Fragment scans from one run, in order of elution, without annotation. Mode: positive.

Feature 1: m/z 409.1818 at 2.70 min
BEGIN PEAKS
349.184  15
407.189  100
409.183  90
END PEAKS

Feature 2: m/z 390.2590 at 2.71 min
BEGIN PEAKS
89.059  41
133.085  39
177.111  19
221.137  5
265.163  3
327.198  3
371.227  100
372.231  23
373.231  5
388.253  16
END PEAKS

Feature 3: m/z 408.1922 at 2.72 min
BEGIN PEAKS
349.181  62
350.188  8
351.183  3
408.191  100
END PEAKS

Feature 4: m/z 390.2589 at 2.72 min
BEGIN PEAKS
89.059  32
133.085  36
177.110  19
221.137  4
283.175  3
327.198  4
371.226  100
372.229  23
373.234  3
388.253  20
END PEAKS

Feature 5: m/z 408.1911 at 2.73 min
BEGIN PEAKS
349.182  59
350.186  7
408.192  100
END PEAKS

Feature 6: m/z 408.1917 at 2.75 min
BEGIN PEAKS
349.182  46
350.186  5
408.191  100
END PEAKS

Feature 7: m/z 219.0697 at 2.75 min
BEGIN PEAKS
139.051  8
145.021  6
146.044  16
161.062  21
168.054  40
177.042  9
181.037  7
181.057  8
190.068  49
219.067  100
END PEAKS

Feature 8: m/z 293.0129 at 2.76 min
BEGIN PEAKS
136.060  3
164.988  5
189.126  5
194.114  5
199.956  4
202.155  5
227.108  7
231.142  5
273.047  8
293.011  100
END PEAKS

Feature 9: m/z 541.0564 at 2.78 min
BEGIN PEAKS
108.042  4
116.024  3
156.011  47
157.013  4
271.030  100
272.031  14
273.027  9
END PEAKS

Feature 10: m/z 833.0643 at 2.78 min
BEGIN PEAKS
293.013  100
294.015  11
295.012  7
311.022  2
563.035  14
564.034  5
565.032  4
END PEAKS

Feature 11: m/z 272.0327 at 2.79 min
BEGIN PEAKS
92.049  9
108.043  14
116.027  3
156.010  100
157.012  10
158.007  6
272.035  7
END PEAKS

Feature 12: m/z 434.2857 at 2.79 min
BEGIN PEAKS
89.059  36
133.085  41
177.111  20
221.138  6
327.200  3
371.227  4
415.253  100
416.257  23
417.256  4
432.280  32
END PEAKS

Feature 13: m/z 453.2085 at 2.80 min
BEGIN PEAKS
195.053  1
284.087  1
325.025  1
363.165  1
375.176  1
404.952  1
422.966  1
451.057  1
451.215  22
453.210  100
END PEAKS

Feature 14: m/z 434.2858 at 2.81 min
BEGIN PEAKS
89.059  33
133.085  38
177.111  19
221.137  8
327.199  4
371.228  3
415.253  100
416.256  23
417.259  4
432.279  31
END PEAKS

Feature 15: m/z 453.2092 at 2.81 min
BEGIN PEAKS
393.208  12
394.215  4
451.214  100
453.210  31
END PEAKS

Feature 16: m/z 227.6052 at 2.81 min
BEGIN PEAKS
126.044  10
139.054  13
145.017  15
148.055  19
161.061  36
181.036  11
183.076  36
189.039  20
205.091  100
207.050  45
END PEAKS

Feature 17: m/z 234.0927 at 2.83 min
BEGIN PEAKS
126.041  5
139.052  10
148.054  6
159.051  8
161.065  22
163.024  5
168.050  6
183.077  33
205.091  14
234.092  100
END PEAKS

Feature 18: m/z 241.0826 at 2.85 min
BEGIN PEAKS
139.051  22
152.058  8
159.048  7
161.063  17
168.053  20
183.078  7
190.060  11
203.072  17
212.081  16
241.082  100
END PEAKS

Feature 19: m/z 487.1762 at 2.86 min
BEGIN PEAKS
174.985  3
279.343  3
301.159  3
389.763  3
429.167  29
430.172  8
473.284  3
485.127  3
485.164  5
487.177  100
END PEAKS

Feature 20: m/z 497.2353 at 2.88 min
BEGIN PEAKS
216.027  1
262.017  2
289.069  1
295.170  1
317.352  1
386.975  1
440.092  1
462.034  1
495.238  13
497.236  100
END PEAKS

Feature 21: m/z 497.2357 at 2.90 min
BEGIN PEAKS
437.232  12
495.241  100
497.234  35
END PEAKS

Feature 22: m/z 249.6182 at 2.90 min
BEGIN PEAKS
139.053  26
145.016  27
161.064  44
163.027  23
183.075  33
189.043  48
205.088  31
207.053  40
227.104  100
233.069  50
END PEAKS

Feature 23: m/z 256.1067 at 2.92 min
BEGIN PEAKS
139.052  12
148.059  11
161.061  30
168.054  11
183.077  23
204.080  10
205.090  31
225.090  12
251.072  13
256.107  100
END PEAKS

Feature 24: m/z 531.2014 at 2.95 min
BEGIN PEAKS
181.095  2
184.004  2
237.058  2
243.119  2
473.193  33
474.203  8
487.212  3
529.184  2
529.252  3
531.202  100
END PEAKS

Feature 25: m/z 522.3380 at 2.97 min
BEGIN PEAKS
89.059  40
133.085  41
177.111  19
221.137  7
265.164  4
503.305  100
504.309  25
505.312  5
520.332  89
522.338  6
END PEAKS

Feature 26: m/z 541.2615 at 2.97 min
BEGIN PEAKS
162.029  1
331.180  1
347.901  1
430.524  1
439.054  1
521.289  1
521.546  1
538.537  1
539.269  10
541.261  100
END PEAKS

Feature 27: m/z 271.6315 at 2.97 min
BEGIN PEAKS
89.059  16
163.027  30
183.076  21
189.042  17
205.084  18
207.051  34
227.104  42
233.069  36
249.118  100
251.078  41
END PEAKS

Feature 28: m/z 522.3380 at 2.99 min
BEGIN PEAKS
89.059  39
133.085  42
177.111  20
221.137  8
265.164  5
503.306  100
504.310  24
505.312  5
520.332  88
522.337  5
END PEAKS

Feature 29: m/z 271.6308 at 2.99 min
BEGIN PEAKS
145.016  45
161.065  34
174.071  22
183.079  30
189.044  30
207.053  63
227.102  64
233.066  44
249.116  100
251.078  42
END PEAKS

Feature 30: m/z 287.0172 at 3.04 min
BEGIN PEAKS
92.048  25
108.043  38
146.042  21
155.054  19
156.011  100
158.008  18
159.047  27
181.059  26
285.109  66
287.017  40
END PEAKS

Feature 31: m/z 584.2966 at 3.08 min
BEGIN PEAKS
525.289  55
526.293  10
558.013  2
584.296  100
END PEAKS

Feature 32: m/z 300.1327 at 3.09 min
BEGIN PEAKS
144.079  14
147.038  15
159.039  16
163.026  32
174.069  17
183.076  23
196.084  17
203.076  22
271.128  17
300.131  100
END PEAKS

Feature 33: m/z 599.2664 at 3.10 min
BEGIN PEAKS
186.131  4
231.037  4
409.716  5
437.402  4
481.258  7
492.559  4
523.619  4
539.260  13
597.274  100
599.266  99
END PEAKS

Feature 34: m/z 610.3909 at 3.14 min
BEGIN PEAKS
87.044  3
89.059  29
133.085  30
177.111  11
221.137  4
591.358  50
592.362  11
593.364  4
608.385  100
610.390  7
END PEAKS

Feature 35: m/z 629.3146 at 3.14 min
BEGIN PEAKS
230.101  1
231.121  2
233.070  2
315.158  2
520.144  1
524.110  1
534.192  2
626.397  1
627.317  16
629.317  100
END PEAKS

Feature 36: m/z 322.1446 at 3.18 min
BEGIN PEAKS
89.059  36
103.037  11
159.050  10
168.054  13
177.041  10
181.062  13
196.083  10
205.016  10
251.078  11
322.145  100
END PEAKS

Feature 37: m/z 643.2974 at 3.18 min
BEGIN PEAKS
525.285  6
583.294  19
584.300  7
641.002  4
641.299  100
643.306  14
END PEAKS

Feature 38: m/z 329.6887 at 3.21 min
BEGIN PEAKS
89.059  100
90.061  10
133.086  58
144.075  64
159.048  12
166.088  62
177.111  28
188.103  43
193.071  9
210.115  14
END PEAKS

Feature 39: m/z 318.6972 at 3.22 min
BEGIN PEAKS
80.054  17
89.059  100
102.067  30
124.080  23
133.085  88
134.087  7
146.092  11
155.098  40
164.105  6
177.112  37
END PEAKS

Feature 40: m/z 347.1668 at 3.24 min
BEGIN PEAKS
89.056  4
103.036  3
125.081  3
144.079  3
147.126  3
163.069  3
219.015  3
301.889  3
313.174  4
347.167  100
END PEAKS

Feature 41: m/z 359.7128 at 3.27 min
BEGIN PEAKS
89.059  100
133.086  60
144.076  41
166.089  58
177.111  19
188.106  24
210.115  31
232.131  11
351.199  32
351.702  14
END PEAKS

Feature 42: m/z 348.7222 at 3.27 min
BEGIN PEAKS
89.058  100
102.066  11
124.079  9
133.085  89
155.099  17
166.088  23
177.111  60
188.103  10
221.135  23
347.171  13
END PEAKS

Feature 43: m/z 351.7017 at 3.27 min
BEGIN PEAKS
89.059  100
90.063  10
133.085  57
144.076  76
166.089  82
177.109  33
188.102  40
210.113  24
221.140  21
283.178  9
END PEAKS

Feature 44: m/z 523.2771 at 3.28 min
BEGIN PEAKS
87.042  2
89.059  4
135.021  3
144.073  3
229.086  3
267.092  3
270.812  2
297.152  3
406.471  3
523.274  100
END PEAKS

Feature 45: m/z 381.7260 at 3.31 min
BEGIN PEAKS
89.058  100
133.085  50
144.075  39
166.091  72
177.111  37
188.104  20
210.119  28
232.126  23
362.731  18
373.214  73
END PEAKS

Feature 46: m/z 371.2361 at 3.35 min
BEGIN PEAKS
80.053  14
89.058  100
102.067  30
103.037  16
124.077  18
133.086  63
166.088  17
177.111  48
188.101  18
221.137  18
END PEAKS

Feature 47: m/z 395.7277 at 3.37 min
BEGIN PEAKS
89.059  100
90.062  13
133.084  69
144.077  43
166.089  42
177.112  35
188.104  44
210.116  18
221.137  12
232.129  13
END PEAKS

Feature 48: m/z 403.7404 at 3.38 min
BEGIN PEAKS
89.058  100
133.085  76
144.075  42
166.088  51
177.110  44
188.101  51
210.115  46
232.128  36
254.144  35
395.226  56
END PEAKS

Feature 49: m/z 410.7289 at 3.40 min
BEGIN PEAKS
89.057  70
103.038  100
133.084  90
151.068  45
166.088  26
173.080  32
188.105  42
195.091  44
210.117  59
232.121  36
END PEAKS

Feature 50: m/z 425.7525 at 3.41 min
BEGIN PEAKS
89.059  89
133.084  100
144.077  17
166.090  55
177.111  35
188.103  49
210.116  22
221.137  27
417.241  58
417.742  26
END PEAKS

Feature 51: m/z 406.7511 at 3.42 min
BEGIN PEAKS
80.053  11
89.059  76
102.066  33
124.081  11
133.085  100
146.093  15
155.098  40
177.111  37
199.121  19
221.139  16
END PEAKS

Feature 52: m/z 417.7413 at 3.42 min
BEGIN PEAKS
87.043  18
89.058  88
133.084  100
144.077  28
146.094  14
155.094  12
166.089  55
177.111  41
188.102  46
210.113  17
END PEAKS

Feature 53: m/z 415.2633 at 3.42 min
BEGIN PEAKS
89.059  89
133.086  100
144.078  19
155.097  19
166.088  31
177.111  68
188.102  28
199.122  19
221.138  34
413.207  29
END PEAKS

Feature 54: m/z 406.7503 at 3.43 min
BEGIN PEAKS
89.059  100
102.068  16
124.082  15
133.085  82
146.095  10
155.099  49
177.112  58
178.110  8
199.123  21
221.138  19
END PEAKS

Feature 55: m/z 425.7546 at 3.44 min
BEGIN PEAKS
89.058  100
133.084  81
144.075  37
166.090  81
173.078  34
177.110  50
188.103  66
210.117  54
232.131  45
417.241  66
END PEAKS

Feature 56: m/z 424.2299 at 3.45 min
BEGIN PEAKS
87.043  17
89.058  96
133.085  100
144.077  48
177.109  30
188.103  30
210.111  15
217.104  19
417.241  53
417.742  16
END PEAKS

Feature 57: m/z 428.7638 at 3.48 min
BEGIN PEAKS
87.043  13
89.058  100
102.068  23
124.079  22
133.084  84
146.093  13
155.097  23
177.111  57
199.123  17
221.136  13
END PEAKS

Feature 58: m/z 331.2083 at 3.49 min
BEGIN PEAKS
121.101  3
160.066  2
177.112  2
219.032  2
316.795  3
318.209  2
322.998  2
328.979  2
329.192  14
331.209  100
END PEAKS

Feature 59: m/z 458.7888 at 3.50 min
BEGIN PEAKS
89.059  81
133.085  100
155.098  19
177.111  43
188.101  19
199.123  19
221.138  38
265.159  16
450.275  18
457.236  44
END PEAKS

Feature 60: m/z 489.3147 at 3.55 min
BEGIN PEAKS
89.059  100
133.085  78
177.114  24
188.102  17
210.116  29
221.140  16
243.148  14
480.803  32
483.275  37
483.778  18
END PEAKS

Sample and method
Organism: Homo sapiens
Instrument: maXis impact HD
Sample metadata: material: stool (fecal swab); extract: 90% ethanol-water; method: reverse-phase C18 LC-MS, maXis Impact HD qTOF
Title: American Gut Phase 1 - Metabolomics
Repository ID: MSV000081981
